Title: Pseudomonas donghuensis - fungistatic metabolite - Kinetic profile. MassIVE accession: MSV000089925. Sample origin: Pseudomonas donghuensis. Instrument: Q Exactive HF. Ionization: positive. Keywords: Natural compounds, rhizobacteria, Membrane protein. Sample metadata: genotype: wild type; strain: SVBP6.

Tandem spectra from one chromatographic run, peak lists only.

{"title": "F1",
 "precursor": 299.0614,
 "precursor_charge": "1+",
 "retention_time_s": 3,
 "productMz": [73.0473,91.0579,93.0544,227.0393,267.0179,268.9967,283.0501,285.0276,299.0612],
 "I": [13,20,7,8,7,32,19,100,9]}

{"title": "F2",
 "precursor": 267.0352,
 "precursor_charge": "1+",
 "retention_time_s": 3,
 "productMz": [73.0473,91.0578,112.8543,227.0209,229.0021,252.9809,265.0206,267.0314],
 "I": [57,100,6,9,33,27,8,9]}

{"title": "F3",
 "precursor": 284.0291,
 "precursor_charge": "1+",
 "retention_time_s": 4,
 "productMz": [73.0473,76.0165,91.0576,159.8715,172.0537,222.7809,269.9781,270.0022],
 "I": [37,17,29,16,16,31,100,42]}

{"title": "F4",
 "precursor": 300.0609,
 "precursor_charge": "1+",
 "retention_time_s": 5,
 "productMz": [128.1640,223.1680,269.9963,284.0521,286.0283],
 "I": [18,41,36,21,100]}

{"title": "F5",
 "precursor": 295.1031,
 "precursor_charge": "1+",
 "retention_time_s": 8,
 "productMz": [73.0474,91.0578,225.0425,265.0190,266.9987,281.0508,283.0302],
 "I": [18,28,14,7,36,22,100]}

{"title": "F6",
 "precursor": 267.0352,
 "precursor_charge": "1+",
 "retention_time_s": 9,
 "productMz": [59.9617,73.0473,91.0577,104.8662,120.1333,223.1723,227.0215,229.0010,247.0113,252.9830,265.0204,267.0314],
 "I": [6,70,100,6,6,16,10,26,7,24,12,12]}

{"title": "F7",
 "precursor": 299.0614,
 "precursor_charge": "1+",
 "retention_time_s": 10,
 "productMz": [73.0473,91.0576,93.0545,222.7822,225.0434,227.0408,267.0179,268.9961,283.0495,285.0278],
 "I": [13,27,8,8,7,7,5,38,25,100]}

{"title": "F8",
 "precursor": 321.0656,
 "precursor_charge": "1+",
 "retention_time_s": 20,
 "productMz": [142.9819,149.0122,154.9814,168.9975,172.9924,180.9966,199.0079,211.0070,221.0169,228.9769,228.9919,229.0181,241.0193,246.9813,265.0293],
 "I": [6,6,17,5,7,9,38,15,14,17,4,100,4,12,13]}

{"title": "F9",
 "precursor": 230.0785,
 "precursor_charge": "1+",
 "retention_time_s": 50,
 "productMz": [118.8937,125.0705,126.0739,154.1056,181.0968,182.1005,212.1080,223.1738,223.2785],
 "I": [6,17,15,10,19,100,7,12,7]}

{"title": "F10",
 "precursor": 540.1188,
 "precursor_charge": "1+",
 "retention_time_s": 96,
 "productMz": [59.9055,178.1971,218.8822,218.9270,222.0553,222.0775,304.8128,329.9814,436.4150],
 "I": [5,6,11,9,12,7,7,100,7]}

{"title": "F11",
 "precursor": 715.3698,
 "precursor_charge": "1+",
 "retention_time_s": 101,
 "productMz": [71.0607,76.0188,84.9603,223.1739,223.1946,228.9744,285.1115,287.2941,295.0956,303.1197,313.1062,331.1154,333.0935,663.0153,696.2811],
 "I": [6,5,31,7,6,5,21,5,11,9,100,21,6,7,6]}

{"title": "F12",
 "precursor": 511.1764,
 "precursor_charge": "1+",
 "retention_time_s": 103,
 "productMz": [93.9806,184.2322,187.9554,210.0915,258.0342,273.0443,301.0286,303.3313,319.0507],
 "I": [5,5,5,5,9,6,100,5,91]}

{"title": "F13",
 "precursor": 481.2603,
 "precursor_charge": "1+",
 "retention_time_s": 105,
 "productMz": [182.9130,221.1407,221.1654,249.1408,289.1308,356.0500,417.2435,463.2468,481.2596],
 "I": [6,12,11,5,7,6,8,21,100]}

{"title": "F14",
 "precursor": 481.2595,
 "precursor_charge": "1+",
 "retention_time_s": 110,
 "productMz": [96.9700,223.2172,289.1313,336.0933,352.1792,406.6718,417.2415,435.2521,445.2378,463.2458,481.2601],
 "I": [5,8,5,4,6,4,13,7,10,17,100]}

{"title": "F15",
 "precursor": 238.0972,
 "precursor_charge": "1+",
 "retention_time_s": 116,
 "productMz": [55.9351,83.0010,88.8642,165.9714,183.9818,195.0917,210.9690,211.9762,223.1850,223.2060,228.9793,238.0972],
 "I": [11,2,2,11,10,2,8,3,3,2,4,100]}

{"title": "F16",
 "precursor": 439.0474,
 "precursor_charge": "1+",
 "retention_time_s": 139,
 "productMz": [69.8935,72.0919,91.0373,206.7677,206.8407,257.0265,273.0222,301.0149,319.0263,321.7085,382.4290,439.0472],
 "I": [4,5,4,5,5,8,13,9,79,5,5,100]}

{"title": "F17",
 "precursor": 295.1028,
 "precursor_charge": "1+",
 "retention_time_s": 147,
 "productMz": [73.0471,87.0564,91.0577,221.0958,225.0428,265.0198,266.9990,267.0876,281.0504,282.9945,283.0297],
 "I": [21,4,29,15,15,12,38,4,23,8,100]}

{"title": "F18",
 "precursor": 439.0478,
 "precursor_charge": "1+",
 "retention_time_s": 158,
 "productMz": [53.9917,66.0114,221.8942,257.0262,273.0217,301.0164,303.3158,310.8595,316.2304,319.0260,439.0479],
 "I": [5,4,5,9,6,10,6,5,5,84,100]}

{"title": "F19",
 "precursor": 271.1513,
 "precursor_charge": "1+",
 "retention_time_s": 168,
 "productMz": [55.9357,64.9374,118.9593,211.0868,219.2356,235.0858,253.0957,271.1512],
 "I": [4,5,5,10,29,6,18,100]}

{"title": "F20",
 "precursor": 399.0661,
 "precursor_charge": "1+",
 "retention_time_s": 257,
 "productMz": [62.9296,71.0858,142.0645,223.1887,227.0642,230.9975,249.0081,272.0247],
 "I": [12,7,4,11,4,100,79,5]}

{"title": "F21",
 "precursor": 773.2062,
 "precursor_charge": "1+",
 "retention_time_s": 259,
 "productMz": [169.0758,241.0064,243.0218,257.0004,259.0157,269.0006,270.9816],
 "I": [14,13,29,6,6,100,4]}

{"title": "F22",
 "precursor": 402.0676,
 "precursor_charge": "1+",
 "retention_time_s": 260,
 "productMz": [64.9279,142.0651,232.9957,233.9990,251.0064,252.0095,274.0222,275.0250,402.0658],
 "I": [26,4,100,93,73,64,5,5,5]}

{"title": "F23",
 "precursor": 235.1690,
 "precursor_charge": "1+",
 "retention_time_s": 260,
 "productMz": [57.0706,179.1065,193.1226,218.7809,235.1679],
 "I": [39,40,7,27,100]}

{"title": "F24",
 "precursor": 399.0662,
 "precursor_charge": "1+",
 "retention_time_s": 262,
 "productMz": [62.9297,230.9975,249.0080,272.0246],
 "I": [12,100,71,5]}

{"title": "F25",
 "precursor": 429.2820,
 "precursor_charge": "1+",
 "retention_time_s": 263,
 "productMz": [58.9184,91.0578,119.0854,133.0644,168.0689,303.3377,359.0282,387.2337,429.2815],
 "I": [4,11,21,7,5,6,8,12,100]}

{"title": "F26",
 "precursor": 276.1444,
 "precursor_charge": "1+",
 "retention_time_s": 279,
 "productMz": [151.0238,153.0030,155.0185,169.0346,171.0139,179.0555,183.0498,197.0657,199.0447,207.0861,222.1654,225.0971,227.0765,235.1163,250.0696,253.1286],
 "I": [5,7,19,42,42,8,17,67,43,9,13,100,32,7,4,84]}

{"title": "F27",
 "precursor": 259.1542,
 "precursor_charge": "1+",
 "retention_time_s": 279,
 "productMz": [57.0704,74.0969,137.0082,151.0238,153.0032,155.0190,156.9983,165.0396,169.0346,171.0138,172.9929,179.0546,181.0339,183.0498,185.0293,197.0657,199.0452,207.0861,209.0661,211.0807,225.0971,227.0761,253.1273],
 "I": [11,86,5,11,14,44,25,11,63,100,22,13,16,25,6,40,47,10,5,7,34,35,16]}

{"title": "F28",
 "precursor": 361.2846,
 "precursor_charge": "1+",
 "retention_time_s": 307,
 "productMz": [57.0703,74.0970,113.0946,149.0703,165.0672,167.0811,167.1423,185.0721,223.1895,226.0619,232.2143,303.3127,315.1302,361.2834],
 "I": [10,100,5,13,6,20,9,9,15,5,5,6,18,21]}

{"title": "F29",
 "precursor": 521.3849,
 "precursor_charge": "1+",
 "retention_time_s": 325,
 "productMz": [50.9868,70.0657,159.0914,205.0346,218.9921,219.0263,238.2528,290.2846,335.3050,521.3781],
 "I": [4,33,4,4,11,9,7,5,100,12]}

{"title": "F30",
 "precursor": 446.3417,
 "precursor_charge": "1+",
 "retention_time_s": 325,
 "productMz": [52.9792,74.0966,107.0491,132.0802,149.9893,163.1596,207.0803,221.1161,263.8000,349.3390,367.8592,419.8929,446.3409],
 "I": [5,17,13,6,7,6,12,18,5,6,6,6,100]}

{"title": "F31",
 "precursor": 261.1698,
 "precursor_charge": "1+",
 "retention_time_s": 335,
 "productMz": [149.0445,151.0240,153.0032,155.0189,156.9982,165.0396,167.0552,169.0345,171.0137,172.9932,177.0762,179.0553,181.0343,181.0709,183.0500,185.0295,195.0865,197.0658,199.0450,205.1068,207.0862,209.1022,211.0813,223.1178,225.0970,227.0763,233.1386,235.1171,237.1333,251.1490,253.1282],
 "I": [5,20,13,22,7,4,18,98,70,5,7,15,5,13,18,6,30,100,52,6,15,20,6,50,93,29,6,7,18,63,43]}

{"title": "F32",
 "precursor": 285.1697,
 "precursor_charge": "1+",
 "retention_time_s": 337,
 "productMz": [153.0032,155.0189,171.0138,221.1022,237.0970],
 "I": [12,21,100,5,18]}

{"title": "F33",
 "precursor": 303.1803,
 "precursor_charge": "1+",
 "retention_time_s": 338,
 "productMz": [153.0021,155.0187,171.0139,216.1823,219.0871,221.1029,223.1901,223.2121,237.0964,303.1783],
 "I": [6,17,100,6,7,7,7,15,37,35]}

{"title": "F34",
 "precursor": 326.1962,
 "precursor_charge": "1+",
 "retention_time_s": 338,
 "productMz": [153.0033,155.0190,171.0138,219.0866,221.1011,237.0970,303.1803],
 "I": [13,17,100,5,12,42,19]}

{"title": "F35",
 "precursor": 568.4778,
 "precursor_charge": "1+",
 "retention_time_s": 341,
 "productMz": [57.0705,74.0970,89.0600,219.0158,256.8280,303.3245],
 "I": [11,100,5,21,4,6]}

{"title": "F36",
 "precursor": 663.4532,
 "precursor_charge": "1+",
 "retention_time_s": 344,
 "productMz": [57.0704,151.0841,153.8564,303.3448,327.0773,383.1402,439.2018,483.7267,495.2649,551.3260,607.3904],
 "I": [18,6,5,13,47,57,65,5,100,37,8]}

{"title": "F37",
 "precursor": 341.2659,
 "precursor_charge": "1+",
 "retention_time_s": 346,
 "productMz": [57.0708,86.0605,86.0969,91.0578,200.0588,220.8813,225.0657,260.9436,303.3203,341.2656],
 "I": [4,7,7,8,4,12,5,3,4,100]}

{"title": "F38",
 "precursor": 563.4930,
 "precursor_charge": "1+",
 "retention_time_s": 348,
 "productMz": [50.0102,55.0547,66.9666,69.0704,95.0165,96.9906,134.0602,174.0786,223.2200,341.2578,369.2898,497.3852,563.4924],
 "I": [1,3,1,2,2,1,2,2,3,11,13,2,100]}

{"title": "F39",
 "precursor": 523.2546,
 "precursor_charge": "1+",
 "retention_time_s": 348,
 "productMz": [56.9951,152.0215,186.8009,303.3174,353.6630,523.2536],
 "I": [3,4,3,6,4,100]}

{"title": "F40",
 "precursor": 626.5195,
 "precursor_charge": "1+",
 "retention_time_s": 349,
 "productMz": [57.0704,74.0970,220.2784,303.3259],
 "I": [11,100,12,5]}
